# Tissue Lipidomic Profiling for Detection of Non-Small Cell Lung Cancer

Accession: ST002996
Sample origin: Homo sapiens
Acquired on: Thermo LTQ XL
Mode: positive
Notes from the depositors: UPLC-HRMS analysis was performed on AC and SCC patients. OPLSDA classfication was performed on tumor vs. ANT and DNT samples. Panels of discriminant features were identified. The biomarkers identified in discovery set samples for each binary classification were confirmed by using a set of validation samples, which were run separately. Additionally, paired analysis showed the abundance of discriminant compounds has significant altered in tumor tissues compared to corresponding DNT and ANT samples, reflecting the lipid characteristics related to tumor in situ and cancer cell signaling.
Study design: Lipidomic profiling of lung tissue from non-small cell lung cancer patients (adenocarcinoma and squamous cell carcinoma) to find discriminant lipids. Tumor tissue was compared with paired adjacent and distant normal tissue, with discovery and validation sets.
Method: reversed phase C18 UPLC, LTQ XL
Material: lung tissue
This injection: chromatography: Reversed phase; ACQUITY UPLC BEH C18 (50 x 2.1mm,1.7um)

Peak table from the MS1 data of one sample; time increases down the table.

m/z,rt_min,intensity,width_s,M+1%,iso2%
187.046,5.22,2.3e3,31,-,-
466.307,5.22,2.2e3,31,-,-
186.112,5.22,1.7e3,12,-,-
608.460,5.26,4.9e3,14,-,-
728.527,5.26,3.8e3,28,-,-
205.075,5.26,3.5e3,52,-,-
386.351,5.26,3.5e3,54,-,-
160.180,5.26,3.3e3,33,-,-
58.064,5.26,3.0e3,104,-,-
132.002,5.26,2.2e3,9,-,-
258.169,5.26,2.0e3,49,-,-
495.831,5.26,1.7e3,31,-,-
294.877,5.26,1.7e3,21,-,-
967.268,5.30,3.6e3,33,-,-
540.344,5.30,3.0e3,28,-,-
443.392,5.30,2.6e3,47,-,-
474.313,5.30,2.5e3,24,-,-
451.304,5.30,2.1e3,21,-,-
60.055,5.30,2.0e3,26,-,-
702.500,5.30,1.8e3,40,-,-
88.050,5.30,1.3e3,24,-,-
392.290,5.34,6.4e3,70,-,-
804.547,5.34,5.9e3,35,62,-
326.267,5.34,3.3e3,21,-,-
141.113,5.34,3.3e3,115,-,-
236.114,5.34,2.3e3,9,-,-
152.947,5.34,2.3e3,24,-,-
429.369,5.34,2.3e3,21,-,-
422.305,5.34,2.1e3,28,-,-
199.132,5.34,2.0e3,28,-,-
260.184,5.34,1.9e3,21,-,-
338.231,5.34,1.7e3,14,-,-
197.414,5.38,9.6e3,14,-,-
123.055,5.38,5.3e3,14,-,-
213.006,5.42,3.1e3,26,-,-
452.299,5.42,2.9e3,38,-,-
166.107,5.42,2.7e3,28,-,-
480.325,5.42,1.9e3,21,-,-
185.172,5.42,1.8e3,19,-,-
237.091,5.42,1.8e3,33,-,-
